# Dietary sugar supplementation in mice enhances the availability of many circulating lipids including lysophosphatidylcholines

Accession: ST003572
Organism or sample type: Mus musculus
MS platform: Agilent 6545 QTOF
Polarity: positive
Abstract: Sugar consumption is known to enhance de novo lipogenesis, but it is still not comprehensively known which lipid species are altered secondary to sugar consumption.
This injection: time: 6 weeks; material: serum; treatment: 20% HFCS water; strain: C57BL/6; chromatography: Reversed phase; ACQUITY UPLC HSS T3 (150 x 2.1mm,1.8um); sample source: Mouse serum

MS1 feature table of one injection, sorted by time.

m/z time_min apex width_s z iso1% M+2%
719.6 24.33 6.5e2 3 - - -
935.8 24.33 1.3e3 4 1 47 -
893.8 24.33 4.8e2 2 - - -
1041.0 24.33 4.3e2 3 - - -
747.6 24.34 1.6e3 3 1 59 -
381.4 24.34 1.6e3 5 1 26 -
529.4 24.34 4.1e2 4 - - -
721.6 24.35 2.0e3 4 1 61 -
679.6 24.35 1.4e3 5 1 32 -
515.4 24.35 6.4e2 8 - - -
687.6 24.36 1.7e3 2 - - -
256.3 24.36 9.1e2 11 - - -
487.4 24.36 4.2e2 5 - - -
731.7 24.37 6.2e2 4 - - -
698.6 24.37 5.2e2 5 - - -
688.6 24.38 1.3e3 6 1 36 -
1294.1 24.38 1.3e3 3 1 85 -
730.6 24.38 6.9e2 3 - - -
1359.2 24.38 3.7e2 2 - - -
866.8 24.38 3.3e2 5 - - -
163.1 24.38 1.8e3 2 - - -
944.9 24.38 6.4e2 9 1 75 -
918.8 24.39 1.8e3 6 1 65 28
1056.0 24.39 4.9e2 4 1 94 -
892.8 24.40 1.6e3 6 1 72 28
286.3 24.40 3.8e2 6 - - -
231.2 24.41 1.0e3 7 - - -
395.4 24.41 4.3e2 8 - - -
1263.2 24.41 3.7e2 2 - - -
177.2 24.42 1.5e3 6 - - -
327.3 24.42 7.9e2 8 - - -
301.3 24.42 6.4e2 7 - - -
623.6 24.42 4.2e2 4 - - -
179.2 24.43 2.2e3 7 1 17 -
261.3 24.43 2.1e3 8 1 22 -
313.3 24.43 2.1e3 7 - - -
235.2 24.43 1.3e3 6 - - -
173.1 24.43 9.5e2 7 - - -
255.2 24.43 9.3e2 6 - - -
737.7 24.43 6.7e2 6 - - -
1289.2 24.43 3.6e2 2 1 110 -
429.4 24.43 3.3e2 5 - - -
207.2 24.43 2.0e3 5 1 24 -
187.1 24.43 1.7e3 6 - - -
1315.2 24.43 1.4e3 4 1 88 -
271.2 24.43 1.0e3 6 - - -
241.2 24.43 6.1e2 7 - - -
648.6 24.43 5.0e2 4 - - -
159.1 24.44 1.5e3 6 - - -
672.6 24.44 1.3e3 3 - - -
299.3 24.44 1.2e3 8 1 28 -
221.2 24.45 1.8e3 6 1 21 -
285.3 24.45 1.4e3 8 - - -
647.6 24.45 7.4e2 6 - - -
314.3 24.45 5.6e2 7 - - -
736.7 24.45 4.4e2 4 - - -
150.1 24.46 1.2e3 6 - - -
367.3 24.46 1.0e3 7 - - -
236.2 24.46 3.5e2 7 - - -
663.5 24.47 5.9e2 12 - - -
391.3 24.47 3.4e2 7 - - -
862.8 24.48 2.3e3 6 1 71 13
836.8 24.48 2.0e3 3 1 55 -
1320.2 24.48 1.9e3 9 1 99 -
563.5 24.48 3.9e2 5 - - -
283.3 24.48 1.2e3 12 - - -
438.4 24.48 3.9e2 7 - - -
396.3 24.48 3.4e2 4 - - -
888.8 24.50 1.3e3 5 1 83 28
195.1 24.51 3.5e2 9 - - -
1029.0 24.52 1.2e3 5 - - -
880.8 24.52 9.5e2 2 1 70 -
990.9 24.52 8.2e2 2 - - -
1044.0 24.52 2.2e3 8 1 74 -
701.6 24.52 5.9e2 4 1 58 -
1346.2 24.53 1.4e3 5 1 105 -
1043.0 24.53 5.0e2 11 - - -
990.9 24.54 1.2e3 10 1 70 -
723.6 24.54 1.1e3 5 1 47 -
880.8 24.54 1.0e3 3 1 63 -
1030.0 24.54 8.8e2 5 - - -
984.9 24.54 5.5e2 5 1 71 -
1034.9 24.54 5.3e2 5 1 80 -
688.6 24.54 3.5e2 4 - - -
964.9 24.55 1.6e3 5 1 77 -
1017.0 24.55 1.1e3 11 - - -
1008.9 24.55 8.3e2 5 1 64 -
960.9 24.55 7.0e2 7 - - -
950.9 24.55 5.3e2 6 1 66 -
914.9 24.55 3.3e2 6 1 77 -
938.9 24.56 2.1e3 4 1 55 26
283.3 24.56 1.0e3 6 - - -
935.9 24.56 3.9e2 5 - - -
991.9 24.57 6.9e2 7 - - -
744.6 24.57 7.5e2 2 - - -
529.4 24.57 4.2e2 12 - - -
307.3 24.57 3.6e2 4 - - -
713.6 24.58 8.4e2 7 - - -
765.6 24.59 4.9e2 17 - - -
1334.2 24.60 5.4e2 4 1 118 -
876.8 24.60 5.0e2 6 1 60 -
850.8 24.60 4.4e2 5 1 70 -
1360.2 24.61 1.1e3 4 1 102 -
744.7 24.62 1.4e3 3 1 60 -
714.6 24.62 9.1e2 12 1 63 -
283.3 24.62 1.3e3 5 - - -
1322.2 24.62 6.5e2 4 1 102 -
526.4 24.62 3.4e2 3 - - -
946.9 24.63 1.8e3 5 1 74 29
381.4 24.63 1.5e3 5 1 41 -
1348.2 24.63 1.0e3 4 1 82 -
263.2 24.63 4.2e2 5 - - -
482.4 24.63 4.1e2 15 - - -
655.6 24.64 1.6e3 4 - - -
1032.0 24.64 6.7e2 12 1 57 -
1310.2 24.64 4.0e2 3 - - -
1047.0 24.64 3.9e2 2 - - -
920.9 24.65 1.7e3 5 1 56 27
711.6 24.65 8.3e2 4 - - -
1336.2 24.65 6.6e2 5 1 91 -
281.2 24.65 6.5e2 5 - - -
1006.0 24.65 4.6e2 12 - - -
673.6 24.66 1.5e3 7 1 43 -
972.9 24.66 7.4e2 5 1 96 -
792.6 24.66 4.1e2 32 - - -
478.4 24.67 4.3e2 14 - - -
516.4 24.67 3.3e2 6 - - -
712.6 24.67 5.2e2 3 - - -
502.4 24.67 3.3e2 11 - - -
832.8 24.68 4.9e2 4 1 58 -
895.8 24.68 4.2e2 3 - - -
227.2 24.68 3.9e2 6 - - -
858.8 24.68 3.3e2 3 - - -
948.9 24.69 9.6e2 3 1 49 -
699.6 24.69 7.8e2 3 - - -
1350.2 24.69 5.5e2 6 - - -
256.3 24.70 1.3e3 18 - - -
677.6 24.70 1.2e3 4 1 49 -
974.9 24.70 8.3e2 4 1 55 -
591.6 24.70 5.6e2 5 - - -
307.3 24.70 5.5e2 4 - - -
916.9 24.71 1.3e3 6 - - -
986.9 24.71 7.1e2 8 - - -
565.6 24.71 5.0e2 5 - - -
838.8 24.71 4.5e2 4 - - -
942.9 24.71 4.4e2 4 - - -
239.2 24.71 4.3e2 2 - - -
689.6 24.71 3.9e2 4 - - -
908.9 24.71 3.3e2 4 - - -
1047.0 24.72 4.9e2 4 1 90 -
720.7 24.72 1.7e3 10 - - -
917.9 24.72 1.3e3 5 1 29 -
672.6 24.73 7.2e2 3 - - -
1031.0 24.73 5.3e2 11 - - -
987.9 24.73 4.9e2 8 - - -
1302.2 24.74 6.4e2 4 1 85 -
313.3 24.75 1.2e3 6 - - -
261.3 24.75 1.2e3 7 - - -
150.1 24.75 7.3e2 4 - - -
255.2 24.75 4.6e2 7 - - -
396.3 24.75 3.4e2 6 - - -
233.2 24.76 2.3e3 7 - - -
245.2 24.76 1.6e3 5 - - -
283.3 24.76 1.3e3 11 - - -
285.3 24.76 1.1e3 6 1 26 -
207.2 24.76 1.1e3 6 - - -
221.2 24.76 1.1e3 6 - - -
235.2 24.76 1.0e3 6 - - -
187.1 24.76 9.5e2 6 - - -
159.1 24.76 8.3e2 7 - - -
173.1 24.76 6.7e2 5 - - -
663.5 24.76 5.7e2 10 1 68 -
367.3 24.76 4.4e2 5 - - -
301.3 24.76 3.3e2 2 - - -
273.3 24.77 2.2e3 6 - - -
299.3 24.77 8.1e2 7 - - -
206.2 24.77 4.4e2 3 - - -
275.3 24.77 4.1e2 5 - - -
241.2 24.77 3.4e2 4 - - -
193.2 24.77 2.2e3 6 1 16 -
205.2 24.77 1.6e3 6 - - -
165.2 24.77 1.5e3 6 - - -
179.2 24.77 1.4e3 6 - - -
737.7 24.77 1.1e3 6 1 73 -
271.2 24.77 7.1e2 6 - - -
1293.2 24.78 8.0e2 5 1 105 -
274.3 24.78 7.5e2 5 - - -
248.2 24.78 6.3e2 5 - - -
218.2 24.78 5.7e2 4 - - -
992.9 24.78 5.5e2 5 - - -
234.2 24.78 4.9e2 7 - - -
151.1 24.79 1.3e3 5 - - -
966.9 24.79 6.5e2 5 1 63 -
314.3 24.79 3.7e2 6 - - -
438.4 24.79 3.5e2 6 - - -
721.7 24.81 8.4e2 11 - - -
993.9 24.81 7.9e2 5 1 71 -
625.6 24.81 3.6e2 3 - - -
878.9 24.83 6.7e2 5 1 66 -
904.9 24.84 4.6e2 9 - - -
1298.2 24.85 1.9e3 5 1 96 -
693.6 24.85 3.5e2 7 - - -
429.4 24.86 2.0e3 9 1 38 -
948.9 24.86 8.7e2 6 1 66 -
974.9 24.86 8.0e2 5 1 83 -
1272.2 24.86 6.3e2 4 1 88 -
1019.0 24.86 4.3e2 6 - - -
283.3 24.86 1.4e3 2 - - -
746.7 24.86 4.5e2 3 - - -
1045.0 24.87 4.7e2 4 - - -
239.2 24.87 3.7e2 2 - - -
715.6 24.88 3.7e2 16 - - -
860.8 24.90 6.6e2 6 1 55 -
834.8 24.90 5.1e2 6 1 77 -
688.6 24.90 3.7e2 8 - - -
1338.2 24.90 3.6e2 2 1 83 -
1034.0 24.91 7.3e2 8 1 67 -
930.9 24.91 3.6e2 5 - - -
944.9 24.91 1.6e3 6 1 79 -
1003.0 24.92 1.1e3 7 1 95 -
1015.0 24.92 8.9e2 6 1 79 -
897.8 24.92 6.1e2 5 1 87 -
1029.0 24.92 3.5e2 4 - - -
239.2 24.92 3.5e2 2 - - -
923.8 24.93 6.8e2 5 1 71 -
284.3 24.93 6.7e2 45 - - -
619.6 24.93 5.8e2 5 - - -
1048.0 24.93 5.8e2 5 1 71 -
529.4 24.93 4.7e2 6 - - -
1353.2 24.93 4.5e2 3 - - -
977.0 24.94 1.4e3 6 1 73 -
653.6 24.94 6.1e2 3 - - -
593.6 24.94 5.4e2 5 - - -
656.5 24.94 3.6e2 3 - - -
671.7 24.95 9.7e2 5 - - -
1340.2 24.95 4.7e2 4 1 85 -
866.9 24.95 4.3e2 3 - - -
265.3 24.95 4.1e2 5 - - -
936.9 24.95 4.0e2 3 - - -
1059.0 24.96 5.5e2 7 1 83 -
1036.0 24.96 4.7e2 4 1 69 -
867.9 24.96 4.3e2 2 - - -
908.6 24.96 3.4e2 7 - - -
283.3 24.96 1.7e3 23 - - -
1033.0 24.96 5.2e2 7 - - -
678.5 24.96 3.6e2 10 - - -
848.8 24.98 3.3e2 4 1 76 -
529.4 24.99 5.7e2 9 - - -
656.6 24.99 5.3e2 8 - - -
227.2 25.00 5.4e2 14 - - -
744.5 25.01 3.3e2 2 - - -
697.7 25.03 1.0e3 8 - - -
906.9 25.03 7.6e2 5 1 69 -
932.9 25.03 5.7e2 6 1 80 -
862.9 25.07 1.0e3 6 1 60 -
698.7 25.07 3.4e2 3 - - -
696.7 25.08 2.1e3 7 - - -
892.5 25.08 4.6e2 96 - - -
888.9 25.08 3.9e2 3 - - -
792.6 25.08 3.8e2 11 - - -
239.2 25.09 5.8e2 6 - - -
1043.0 25.09 3.9e2 4 1 85 -
338.3 25.10 7.2e2 50 - - -
972.9 25.11 7.7e2 5 1 82 -
1031.0 25.11 6.7e2 5 1 66 -
478.4 25.11 4.2e2 55 - - -
257.3 25.11 3.3e2 3 - - -
1017.0 25.11 1.9e3 5 1 78 -
951.9 25.11 3.3e2 4 - - -
482.4 25.12 3.4e2 16 - - -
526.4 25.13 3.3e2 3 - - -
670.7 25.14 2.2e3 5 1 49 -
991.0 25.14 2.1e3 5 1 68 26
947.9 25.14 1.9e3 5 1 39 -
1195.1 25.14 1.0e3 5 1 83 -
1005.0 25.14 7.5e2 5 1 79 -
161.1 25.14 6.0e2 7 - - -
1328.2 25.14 4.1e2 3 1 100 -
744.5 25.14 3.7e2 5 - - -
722.5 25.14 3.7e2 3 - - -
908.6 25.19 3.3e2 8 - - -
836.6 25.20 3.5e2 7 - - -
473.4 25.22 3.4e2 9 - - -
383.4 25.29 3.9e2 5 - - -
975.0 25.31 4.7e2 5 1 85 -
1045.0 25.32 3.4e2 4 - - -
948.9 25.35 3.6e2 4 - - -
1263.2 25.36 1.1e3 5 1 108 -
515.4 25.40 1.3e3 42 - - -
788.5 25.40 3.5e2 8 - - -
765.6 25.41 4.8e2 69 - - -
239.2 25.42 5.4e2 18 - - -
283.3 25.46 1.2e3 5 - - -
440.4 25.46 5.0e2 92 - - -
672.4 25.46 3.3e2 11 - - -
239.2 25.47 4.7e2 3 - - -
792.6 25.47 4.0e2 26 - - -
700.4 25.47 3.3e2 9 - - -
482.4 25.51 4.2e2 11 - - -
722.5 25.57 3.7e2 11 - - -
530.4 25.59 3.3e2 4 - - -
1331.3 25.60 4.3e2 5 1 100 -
836.6 25.60 3.3e2 16 - - -
936.6 25.61 3.6e2 50 - - -
473.4 25.61 3.6e2 18 - - -
744.5 25.61 3.5e2 24 - - -
515.4 25.62 1.3e3 12 - - -
672.4 25.64 4.3e2 11 - - -
529.4 25.65 5.8e2 8 - - -
482.4 25.65 3.9e2 11 - - -
283.3 25.67 1.3e3 17 - - -
691.6 25.67 3.8e2 5 - - -
700.4 25.68 3.4e2 5 - - -
239.2 25.69 4.6e2 8 - - -
526.4 25.73 3.6e2 10 - - -
792.6 25.76 3.4e2 7 - - -
473.4 25.79 3.6e2 6 - - -
515.4 25.80 1.1e3 6 - - -
478.4 25.81 3.7e2 14 - - -
792.6 25.90 4.2e2 11 - - -
515.4 25.92 1.3e3 19 - - -
473.4 25.92 4.4e2 63 - - -
980.6 25.92 3.6e2 3 - - -
836.6 25.93 3.9e2 5 - - -
526.4 25.93 3.5e2 4 - - -
908.6 25.93 3.3e2 3 - - -
440.4 25.99 5.0e2 61 - - -
765.6 26.08 3.9e2 21 - - -
283.3 26.08 1.0e3 12 - - -
478.4 26.15 4.1e2 43 - - -
515.4 26.17 1.3e3 8 - - -
792.6 26.18 3.9e2 24 - - -
283.3 26.19 1.1e3 8 - - -
488.4 26.24 3.9e2 25 - - -
283.3 26.26 1.2e3 3 - - -
239.2 26.29 5.2e2 34 - - -
515.4 26.37 1.2e3 4 - - -
283.3 26.38 1.1e3 12 - - -
284.3 26.42 4.5e2 10 - - -
936.6 26.42 3.5e2 16 - - -
370.4 26.45 3.6e2 10 - - -
369.4 26.47 1.0e3 9 - - -
672.4 26.50 3.8e2 7 - - -
515.4 26.51 1.3e3 13 - - -
864.5 26.51 4.1e2 9 - - -
239.2 26.56 6.1e2 21 - - -
283.3 26.58 9.2e2 3 - - -
788.5 26.59 4.2e2 2 - - -
765.6 26.59 3.8e2 25 - - -
792.6 26.64 4.0e2 9 - - -
283.3 26.66 9.3e2 3 - - -
672.4 26.69 3.7e2 8 - - -
283.3 26.71 1.0e3 4 - - -
744.5 26.77 3.4e2 6 - - -
283.3 26.78 9.4e2 8 - - -
526.4 26.79 3.4e2 11 - - -
